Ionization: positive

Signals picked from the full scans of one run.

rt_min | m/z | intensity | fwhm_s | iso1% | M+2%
17.39 | 497.452 | 9.0e1 | 7 | - | -
17.39 | 407.315 | 8.9e1 | 6 | - | -
17.39 | 409.338 | 7.0e1 | 21 | - | -
17.39 | 446.322 | 6.9e1 | 7 | - | -
17.39 | 595.452 | 6.9e1 | 8 | - | -
17.39 | 830.614 | 5.7e1 | 5 | - | -
17.39 | 780.650 | 3.6e1 | 6 | - | -
17.39 | 567.528 | 1.3e2 | 9 | - | -
17.39 | 466.413 | 1.2e2 | 4 | - | -
17.39 | 821.558 | 1.2e2 | 8 | - | -
17.39 | 530.424 | 1.2e2 | 8 | - | -
17.39 | 474.373 | 7.7e1 | 4 | - | -
17.39 | 653.525 | 7.1e1 | 6 | - | -
17.39 | 434.352 | 6.4e1 | 12 | - | -
17.39 | 555.536 | 6.3e1 | 11 | - | -
17.39 | 354.275 | 5.9e1 | 4 | - | -
17.39 | 677.645 | 5.3e1 | 6 | - | -
17.39 | 734.685 | 5.2e1 | 5 | - | -
17.39 | 837.531 | 5.1e1 | 4 | - | -
17.40 | 593.546 | 1.3e2 | 5 | - | -
17.40 | 501.389 | 8.9e1 | 3 | - | -
17.40 | 746.524 | 8.8e1 | 5 | - | -
17.40 | 661.604 | 8.3e1 | 11 | - | -
17.40 | 744.549 | 7.9e1 | 10 | - | -
17.40 | 652.527 | 6.3e1 | 5 | - | -
17.40 | 402.278 | 5.7e1 | 16 | - | -
17.41 | 515.403 | 1.1e2 | 13 | - | -
17.41 | 469.392 | 1.1e2 | 7 | - | -
17.41 | 517.415 | 1.1e2 | 7 | - | -
17.41 | 649.586 | 1.0e2 | 4 | - | -
17.41 | 668.566 | 9.5e1 | 4 | - | -
17.41 | 395.318 | 8.9e1 | 30 | - | -
17.41 | 456.429 | 5.4e1 | 4 | - | -
17.41 | 653.641 | 5.4e1 | 5 | - | -
17.41 | 427.377 | 4.8e1 | 5 | - | -
17.42 | 777.526 | 1.3e2 | 5 | - | -
17.42 | 581.551 | 1.1e2 | 13 | - | -
17.42 | 617.537 | 1.1e2 | 6 | - | -
17.42 | 461.361 | 1.0e2 | 16 | - | -
17.42 | 447.344 | 9.3e1 | 9 | - | -
17.42 | 429.295 | 9.0e1 | 3 | - | -
17.42 | 583.459 | 8.8e1 | 11 | - | -
17.42 | 498.479 | 8.5e1 | 8 | - | -
17.42 | 704.657 | 8.3e1 | 7 | - | -
17.42 | 692.660 | 8.0e1 | 5 | - | -
17.42 | 673.590 | 8.0e1 | 3 | - | -
17.42 | 706.677 | 7.3e1 | 11 | - | -
17.42 | 680.681 | 5.7e1 | 4 | - | -
17.42 | 527.512 | 5.5e1 | 4 | - | -
17.42 | 511.371 | 4.6e1 | 5 | - | -
17.43 | 504.423 | 1.4e2 | 43 | - | -
17.43 | 544.450 | 1.2e2 | 33 | - | -
17.43 | 733.512 | 1.2e2 | 6 | - | -
17.43 | 450.381 | 1.0e2 | 19 | - | -
17.43 | 715.571 | 8.8e1 | 8 | - | -
17.43 | 726.596 | 8.1e1 | 6 | - | -
17.43 | 663.613 | 8.0e1 | 3 | - | -
17.43 | 644.460 | 7.1e1 | 8 | - | -
17.43 | 660.473 | 7.0e1 | 4 | - | -
17.43 | 651.625 | 6.6e1 | 4 | - | -
17.43 | 834.193 | 6.3e1 | 17 | - | -
17.43 | 833.198 | 6.3e1 | 25 | - | -
17.43 | 403.282 | 4.7e1 | 11 | - | -
17.43 | 382.321 | 4.2e1 | 2 | - | -
17.44 | 503.404 | 1.2e2 | 8 | - | -
17.44 | 595.566 | 1.1e2 | 11 | - | -
17.44 | 505.426 | 1.1e2 | 4 | - | -
17.44 | 672.599 | 1.1e2 | 16 | - | -
17.44 | 541.417 | 8.4e1 | 8 | - | -
17.44 | 448.366 | 7.3e1 | 17 | - | -
17.44 | 707.461 | 6.3e1 | 20 | - | -
17.44 | 322.282 | 5.9e1 | 17 | - | -
17.44 | 830.625 | 5.8e1 | 4 | - | -
17.44 | 426.377 | 5.8e1 | 8 | - | -
17.44 | 352.296 | 5.5e1 | 4 | - | -
17.45 | 712.589 | 1.0e2 | 8 | - | -
17.45 | 793.521 | 9.7e1 | 7 | - | -
17.45 | 705.484 | 7.3e1 | 6 | - | -
17.45 | 575.399 | 6.6e1 | 5 | - | -
17.45 | 471.345 | 5.7e1 | 6 | - | -
17.45 | 412.365 | 4.6e1 | 14 | - | -
17.45 | 526.506 | 1.4e2 | 17 | - | -
17.45 | 478.409 | 1.4e2 | 8 | - | -
17.45 | 525.487 | 1.3e2 | 27 | - | -
17.45 | 613.495 | 1.2e2 | 13 | - | -
17.45 | 710.590 | 9.1e1 | 4 | - | -
17.45 | 749.491 | 8.1e1 | 3 | - | -
17.45 | 714.549 | 8.1e1 | 8 | - | -
17.45 | 425.359 | 7.4e1 | 12 | - | -
17.45 | 711.570 | 7.0e1 | 5 | - | -
17.45 | 431.310 | 6.2e1 | 9 | - | -
17.46 | 575.499 | 1.1e2 | 9 | - | -
17.46 | 455.378 | 1.1e2 | 4 | - | -
17.46 | 658.592 | 1.0e2 | 12 | - | -
17.46 | 481.417 | 1.0e2 | 4 | - | -
17.46 | 415.286 | 8.5e1 | 9 | - | -
17.46 | 380.315 | 8.4e1 | 4 | - | -
17.46 | 639.500 | 8.0e1 | 4 | - | -
17.46 | 394.323 | 7.9e1 | 14 | - | -
17.46 | 713.573 | 7.8e1 | 4 | - | -
